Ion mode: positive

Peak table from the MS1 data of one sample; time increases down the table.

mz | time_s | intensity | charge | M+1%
139.965 | 4 | 1.5e1 | - | -
114.968 | 5 | 1.1e1 | - | -
102.095 | 5 | 9.1e0 | - | -
157.996 | 6 | 9.1e0 | - | -
163.937 | 6 | 7.1e0 | - | -
118.943 | 7 | 9.1e0 | - | -
186.960 | 8 | 2.5e1 | - | -
107.952 | 8 | 7.1e0 | - | -
146.938 | 9 | 8.2e0 | - | -
139.022 | 9 | 8.1e0 | - | -
145.934 | 9 | 2.3e1 | - | -
111.028 | 12 | 9.1e0 | - | -
142.963 | 12 | 8.1e0 | - | -
135.943 | 12 | 1.1e1 | - | -
118.946 | 14 | 1.2e1 | - | -
158.004 | 14 | 1.0e1 | - | -
117.941 | 15 | 2.4e1 | - | -
140.995 | 15 | 6.1e0 | - | -
142.965 | 16 | 1.3e1 | - | -
163.939 | 16 | 1.0e1 | - | -
139.973 | 17 | 1.1e1 | - | -
186.957 | 20 | 1.8e1 | - | -
145.933 | 21 | 2.6e1 | - | -
135.946 | 21 | 1.3e1 | - | -
117.938 | 21 | 2.7e1 | - | -
115.971 | 21 | 7.1e0 | - | -
139.025 | 22 | 1.1e1 | - | -
157.030 | 22 | 6.1e0 | - | -
113.970 | 23 | 4.3e1 | - | -
182.975 | 23 | 1.1e1 | - | -
142.965 | 24 | 1.1e1 | - | -
130.967 | 25 | 4.2e1 | 1 | 10
111.031 | 25 | 1.0e1 | - | -
303.880 | 25 | 6.6e0 | - | -
182.980 | 25 | 6.1e0 | - | -
107.955 | 27 | 1.0e1 | - | -
113.968 | 27 | 4.8e1 | - | -
128.954 | 27 | 3.8e1 | - | -
130.971 | 29 | 3.7e1 | - | -
118.947 | 31 | 1.3e1 | - | -
258.875 | 31 | 1.2e1 | - | -
111.027 | 31 | 9.5e0 | - | -
146.935 | 32 | 5.1e0 | - | -
117.938 | 33 | 2.4e1 | - | -
135.952 | 34 | 1.6e1 | - | -
102.101 | 34 | 5.1e0 | - | -
140.965 | 36 | 5.1e0 | - | -
130.968 | 37 | 3.8e1 | - | -
142.966 | 37 | 1.6e1 | - | -
139.966 | 39 | 1.3e1 | - | -
146.165 | 41 | 2.6e1 | - | -
411.897 | 42 | 5.3e1 | - | -
610.839 | 42 | 3.5e1 | - | -
123.044 | 42 | 3.2e1 | - | -
446.797 | 42 | 3.0e1 | - | -
368.861 | 42 | 2.9e1 | - | -
529.826 | 42 | 2.3e1 | - | -
153.035 | 42 | 2.1e1 | - | -
358.832 | 42 | 1.6e1 | - | -
728.779 | 42 | 1.4e1 | - | -
398.804 | 42 | 1.3e1 | - | -
100.032 | 43 | 4.8e1 | - | -
612.837 | 43 | 4.5e1 | - | -
133.001 | 43 | 3.8e1 | - | -
558.801 | 43 | 2.5e1 | - | -
583.834 | 43 | 2.2e1 | - | -
145.944 | 43 | 2.2e1 | - | -
170.064 | 43 | 1.8e1 | - | -
110.685 | 43 | 1.7e1 | - | -
115.993 | 43 | 2.6e1 | - | -
569.782 | 43 | 1.8e1 | - | -
561.789 | 43 | 1.0e1 | - | -
470.871 | 43 | 7.6e0 | - | -
117.947 | 44 | 4.1e1 | - | -
263.925 | 44 | 3.5e1 | - | -
113.967 | 44 | 2.3e1 | - | -
152.036 | 44 | 2.2e1 | - | -
265.920 | 44 | 2.0e1 | - | -
130.018 | 44 | 1.9e1 | - | -
101.033 | 44 | 1.0e1 | - | -
1266.314 | 46 | 5.4e1 | - | -
782.569 | 47 | 5.4e1 | - | -
1157.357 | 47 | 5.3e1 | - | -
530.715 | 47 | 5.3e1 | - | -
1534.141 | 47 | 5.1e1 | - | -
1436.210 | 47 | 5.1e1 | - | -
1176.341 | 47 | 5.6e1 | - | -
1117.366 | 47 | 5.5e1 | - | -
1089.378 | 47 | 5.5e1 | - | -
1182.355 | 47 | 5.4e1 | - | -
1076.391 | 47 | 5.1e1 | - | -
594.707 | 47 | 4.8e1 | - | -
1164.374 | 48 | 3.8e1 | - | -
131.056 | 51 | 4.4e1 | - | -
120.069 | 51 | 4.4e1 | - | -
130.967 | 52 | 1.3e1 | - | -
513.089 | 54 | 3.4e1 | - | -
133.062 | 56 | 3.7e1 | - | -
177.058 | 56 | 1.8e1 | - | -
1080.165 | 57 | 5.3e1 | 1 | 69
271.076 | 57 | 4.9e1 | - | -
1054.218 | 57 | 4.7e1 | - | -
187.103 | 57 | 2.9e1 | - | -
115.040 | 57 | 2.9e1 | - | -
189.042 | 57 | 2.2e1 | - | -
217.125 | 57 | 5.2e1 | - | -
414.017 | 57 | 5.0e1 | - | -
134.047 | 57 | 4.7e1 | - | -
475.152 | 57 | 3.7e1 | - | -
112.054 | 57 | 3.6e1 | - | -
143.034 | 57 | 1.4e1 | - | -
775.068 | 58 | 4.2e1 | - | -
174.073 | 58 | 3.9e1 | - | -
354.086 | 58 | 3.7e1 | - | -
631.089 | 58 | 3.7e1 | - | -
397.023 | 58 | 3.2e1 | - | -
175.111 | 58 | 2.1e1 | - | -
837.049 | 58 | 5.3e1 | - | -
397.011 | 58 | 3.2e1 | - | -
860.035 | 58 | 1.6e1 | - | -
776.035 | 59 | 3.3e1 | - | -
873.996 | 59 | 2.4e1 | - | -
494.983 | 59 | 3.8e1 | - | -
553.014 | 59 | 3.5e1 | - | -
138.055 | 60 | 2.8e1 | - | -
265.008 | 61 | 3.1e1 | - | -
499.083 | 61 | 3.0e1 | - | -
432.990 | 61 | 2.2e1 | - | -
603.048 | 61 | 7.1e0 | - | -
118.090 | 62 | 5.0e1 | - | -
367.988 | 62 | 1.4e1 | - | -
384.059 | 62 | 2.1e1 | - | -
348.060 | 64 | 2.7e1 | - | -
249.028 | 65 | 1.1e1 | - | -
159.942 | 65 | 9.1e0 | - | -
131.931 | 65 | 7.8e0 | - | -
393.963 | 65 | 1.7e1 | - | -
129.019 | 65 | 1.3e1 | - | -
184.071 | 65 | 1.2e1 | - | -
175.114 | 65 | 7.6e0 | - | -
189.951 | 65 | 6.1e0 | - | -
102.056 | 66 | 1.1e1 | - | -
543.089 | 66 | 3.0e1 | - | -
115.037 | 66 | 1.4e1 | - | -
157.010 | 67 | 4.2e1 | - | -
321.945 | 67 | 3.6e1 | - | -
147.075 | 67 | 2.7e1 | - | -
127.044 | 67 | 1.3e1 | - | -
361.983 | 68 | 1.7e1 | - | -
333.951 | 68 | 1.3e1 | - | -
101.025 | 68 | 1.2e1 | - | -
145.047 | 68 | 1.0e1 | - | -
222.937 | 69 | 6.1e0 | - | -
337.072 | 70 | 7.8e0 | - | -
130.967 | 70 | 1.9e1 | - | -
134.044 | 70 | 1.1e1 | - | -
325.022 | 71 | 3.1e1 | - | -
362.975 | 71 | 2.5e1 | - | -
130.972 | 71 | 2.0e1 | - | -
277.017 | 72 | 3.0e1 | - | -
102.062 | 72 | 7.1e0 | - | -
277.096 | 73 | 1.7e1 | - | -
111.033 | 73 | 9.1e0 | - | -
382.061 | 74 | 2.3e1 | - | -
127.042 | 74 | 1.2e1 | - | -
365.083 | 74 | 3.1e1 | - | -
113.970 | 75 | 2.5e1 | - | -
514.088 | 75 | 2.3e1 | - | -
102.097 | 75 | 6.1e0 | - | -
514.099 | 75 | 2.1e1 | - | -
157.014 | 75 | 2.1e1 | - | -
205.949 | 75 | 7.1e0 | - | -
115.961 | 75 | 6.1e0 | - | -
114.975 | 76 | 1.3e1 | - | -
174.073 | 76 | 1.3e1 | - | -
128.074 | 76 | 7.1e0 | - | -
128.956 | 77 | 2.2e1 | - | -
152.061 | 77 | 3.2e1 | - | -
241.962 | 77 | 9.1e0 | - | -
139.962 | 78 | 7.1e0 | - | -
115.044 | 78 | 1.9e1 | - | -
173.954 | 78 | 1.0e1 | - | -
261.050 | 79 | 5.4e1 | - | -
112.056 | 79 | 2.3e1 | - | -
145.964 | 79 | 2.1e1 | - | -
169.994 | 79 | 1.9e1 | - | -
101.027 | 79 | 1.3e1 | - | -
136.063 | 79 | 4.1e1 | - | -
278.017 | 79 | 1.2e1 | - | -
279.014 | 79 | 5.1e0 | - | -
148.059 | 80 | 1.9e1 | - | -
152.053 | 80 | 1.6e1 | - | -
364.051 | 81 | 3.7e1 | - | -
124.043 | 81 | 2.3e1 | - | -
102.057 | 81 | 1.1e1 | - | -
117.937 | 81 | 1.0e1 | - | -
162.096 | 81 | 5.1e0 | - | -
143.960 | 82 | 2.0e1 | - | -
141.962 | 83 | 4.9e1 | - | -
158.961 | 83 | 3.0e1 | - | -
381.055 | 83 | 3.0e1 | - | -
130.055 | 84 | 1.7e1 | - | -
213.947 | 84 | 1.3e1 | - | -
227.009 | 84 | 5.4e1 | - | -
134.045 | 85 | 8.4e0 | - | -
283.943 | 85 | 1.0e1 | - | -
259.947 | 85 | 9.7e0 | - | -
104.059 | 86 | 2.2e1 | - | -
104.056 | 88 | 2.4e1 | - | -
170.019 | 88 | 3.2e1 | - | -
320.132 | 88 | 2.9e1 | - | -
444.937 | 88 | 2.7e1 | - | -
189.040 | 88 | 1.4e1 | - | -
106.054 | 88 | 8.1e0 | - | -
203.049 | 88 | 7.3e0 | - | -
123.011 | 89 | 4.7e1 | - | -
244.982 | 89 | 2.3e1 | - | -
130.051 | 89 | 2.5e1 | - | -
568.095 | 89 | 2.5e1 | - | -
431.917 | 89 | 1.6e1 | - | -
322.567 | 90 | 2.6e1 | - | -
147.031 | 90 | 3.8e1 | - | -
175.021 | 90 | 3.4e1 | - | -
391.961 | 90 | 3.0e1 | - | -
187.101 | 90 | 2.7e1 | - | -
395.964 | 90 | 1.3e1 | - | -
419.949 | 90 | 9.1e0 | - | -
158.008 | 90 | 7.0e0 | - | -
514.089 | 91 | 1.6e1 | - | -
262.997 | 91 | 6.1e0 | - | -
381.053 | 91 | 1.4e1 | - | -
147.078 | 91 | 5.9e0 | - | -
287.969 | 92 | 2.9e1 | - | -
202.946 | 93 | 1.2e1 | - | -
114.079 | 93 | 7.1e0 | - | -
113.969 | 93 | 3.1e1 | - | -
158.966 | 94 | 4.3e1 | - | -
360.137 | 94 | 1.2e1 | - | -
128.953 | 94 | 2.7e1 | - | -
112.964 | 95 | 8.9e0 | - | -
158.961 | 95 | 5.0e1 | - | -
141.961 | 95 | 4.7e1 | - | -
130.971 | 95 | 2.9e1 | - | -
130.051 | 96 | 4.9e1 | - | -
365.089 | 96 | 1.4e1 | - | -
111.013 | 96 | 1.2e1 | - | -
514.098 | 96 | 1.4e1 | - | -
381.053 | 96 | 1.1e1 | - | -
145.931 | 97 | 7.6e0 | - | -
135.944 | 97 | 6.1e0 | - | -
160.114 | 97 | 5.1e0 | - | -
113.969 | 98 | 2.5e1 | - | -
326.942 | 98 | 8.1e0 | - | -
141.963 | 100 | 4.9e1 | - | -
275.871 | 100 | 6.1e0 | - | -
203.047 | 100 | 6.2e0 | - | -
182.079 | 101 | 1.6e1 | - | -
644.125 | 101 | 6.4e0 | - | -
147.043 | 102 | 1.1e1 | - | -
102.096 | 102 | 1.0e1 | - | -
148.051 | 102 | 7.8e0 | - | -
117.940 | 103 | 1.4e1 | - | -
643.122 | 103 | 2.2e1 | - | -
104.108 | 104 | 5.4e0 | - | -
107.955 | 104 | 5.1e0 | - | -
323.074 | 105 | 9.1e0 | - | -
115.043 | 105 | 6.1e0 | - | -
223.059 | 105 | 6.1e0 | - | -
121.069 | 106 | 1.4e1 | 1 | 15
128.953 | 107 | 2.9e1 | - | -
385.070 | 107 | 1.2e1 | - | -
130.051 | 108 | 3.6e1 | - | -
148.058 | 108 | 9.1e0 | - | -
190.067 | 108 | 8.1e0 | - | -
158.004 | 108 | 7.1e0 | - | -
349.035 | 108 | 5.1e0 | - | -
111.987 | 108 | 5.8e0 | - | -
515.078 | 109 | 8.1e0 | - | -
322.567 | 110 | 5.0e1 | - | -
111.031 | 110 | 1.8e1 | - | -
696.021 | 110 | 1.2e1 | - | -
514.095 | 110 | 2.5e1 | - | -
115.045 | 111 | 1.0e1 | - | -
229.149 | 113 | 4.3e1 | - | -
355.050 | 113 | 4.2e1 | - | -
202.942 | 113 | 6.1e0 | - | -
269.152 | 114 | 4.7e1 | - | -
614.108 | 114 | 4.2e1 | - | -
119.050 | 114 | 3.8e1 | - | -
213.973 | 114 | 2.7e1 | - | -
171.994 | 114 | 1.3e1 | - | -
241.149 | 114 | 3.4e1 | - | -
298.554 | 114 | 2.8e1 | - | -
269.552 | 114 | 9.1e0 | - | -
152.057 | 115 | 5.2e1 | - | -
130.970 | 115 | 3.3e1 | - | -
213.116 | 115 | 7.1e0 | - | -
102.092 | 115 | 9.1e0 | - | -
189.119 | 116 | 1.5e1 | - | -
145.932 | 116 | 1.2e1 | - | -
245.006 | 117 | 1.2e1 | - | -
128.956 | 117 | 3.8e1 | - | -
159.029 | 117 | 9.4e0 | - | -
636.041 | 118 | 1.1e1 | - | -
123.043 | 118 | 6.1e0 | - | -
418.959 | 118 | 5.1e0 | - | -
141.959 | 119 | 4.3e1 | - | -
260.155 | 119 | 3.5e1 | - | -
307.569 | 120 | 7.1e0 | - | -
102.095 | 121 | 8.1e0 | - | -
100.511 | 121 | 5.1e0 | - | -
157.036 | 123 | 6.1e0 | - | -
133.107 | 123 | 5.5e1 | - | -
186.077 | 124 | 1.0e1 | - | -
129.103 | 125 | 5.8e0 | - | -
101.048 | 125 | 5.1e0 | - | -
130.971 | 126 | 4.9e1 | - | -
246.146 | 127 | 1.9e1 | - | -
153.014 | 128 | 7.4e0 | - | -
114.973 | 128 | 1.4e1 | - | -
385.977 | 128 | 9.1e0 | - | -
428.006 | 128 | 8.1e0 | - | -
186.957 | 129 | 2.0e1 | - | -
159.960 | 129 | 8.1e0 | - | -
111.027 | 130 | 1.8e1 | - | -
275.107 | 130 | 1.1e1 | - | -
333.114 | 131 | 5.1e0 | - | -
366.124 | 132 | 1.0e1 | - | -
145.955 | 133 | 1.2e1 | - | -
115.973 | 135 | 1.2e1 | - | -
173.084 | 135 | 1.1e1 | - | -
128.955 | 135 | 4.2e1 | - | -
158.001 | 135 | 1.3e1 | - | -
156.966 | 135 | 1.2e1 | - | -
241.141 | 136 | 6.1e0 | - | -
111.977 | 136 | 5.1e0 | - | -
358.183 | 136 | 1.0e1 | - | -
114.976 | 137 | 1.8e1 | - | -
188.089 | 137 | 6.9e0 | - | -
102.094 | 137 | 9.1e0 | - | -
181.059 | 139 | 8.1e0 | - | -
128.958 | 139 | 4.8e1 | - | -
186.955 | 139 | 2.2e1 | - | -
130.050 | 139 | 9.1e0 | - | -
139.021 | 140 | 7.1e0 | - | -
189.121 | 140 | 2.5e1 | - | -
110.022 | 141 | 5.7e0 | - | -
112.963 | 142 | 9.8e0 | - | -
308.070 | 142 | 5.1e0 | - | -
179.043 | 143 | 1.4e1 | - | -
314.167 | 144 | 1.2e1 | - | -
102.097 | 145 | 8.8e0 | - | -
169.986 | 145 | 8.1e0 | - | -
115.962 | 145 | 8.1e0 | - | -
236.929 | 146 | 7.1e0 | - | -
186.953 | 146 | 2.1e1 | - | -
130.011 | 146 | 8.1e0 | - | -
157.034 | 146 | 5.6e0 | - | -
130.969 | 147 | 4.4e1 | - | -
376.146 | 147 | 8.1e0 | - | -
186.144 | 147 | 5.6e0 | - | -
112.022 | 148 | 6.1e0 | - | -
130.972 | 151 | 4.6e1 | - | -
112.962 | 151 | 1.6e1 | - | -
186.957 | 151 | 1.9e1 | - | -
171.026 | 152 | 8.2e0 | - | -
156.970 | 152 | 6.1e0 | - | -
111.024 | 153 | 1.9e1 | - | -
111.987 | 153 | 1.1e1 | - | -
139.027 | 153 | 7.1e0 | - | -
145.941 | 154 | 1.0e1 | - | -
103.058 | 154 | 2.2e1 | - | -
107.054 | 154 | 1.3e1 | - | -
141.961 | 155 | 5.2e1 | - | -
131.051 | 155 | 3.6e1 | - | -
434.133 | 155 | 3.3e1 | - | -
142.969 | 155 | 6.1e0 | - | -
149.063 | 155 | 1.4e1 | - | -
158.003 | 155 | 8.5e0 | - | -
344.066 | 156 | 1.5e1 | - | -
112.025 | 157 | 6.7e0 | - | -
112.016 | 159 | 8.2e0 | - | -
385.097 | 160 | 2.9e1 | - | -
318.180 | 160 | 1.6e1 | - | -
159.957 | 160 | 6.1e0 | - | -
383.156 | 160 | 7.1e0 | - | -
114.973 | 161 | 1.4e1 | - | -
179.062 | 162 | 6.3e0 | - | -
139.032 | 162 | 1.1e1 | - | -
186.952 | 163 | 2.5e1 | - | -
111.024 | 163 | 1.8e1 | - | -
143.961 | 164 | 8.1e0 | - | -
145.926 | 164 | 1.0e1 | - | -
112.957 | 165 | 9.8e0 | - | -
290.159 | 165 | 8.1e0 | - | -
130.970 | 165 | 5.2e1 | - | -
102.100 | 165 | 9.1e0 | - | -
201.117 | 165 | 5.1e0 | - | -
130.008 | 166 | 8.2e0 | - | -
158.082 | 166 | 1.2e1 | - | -
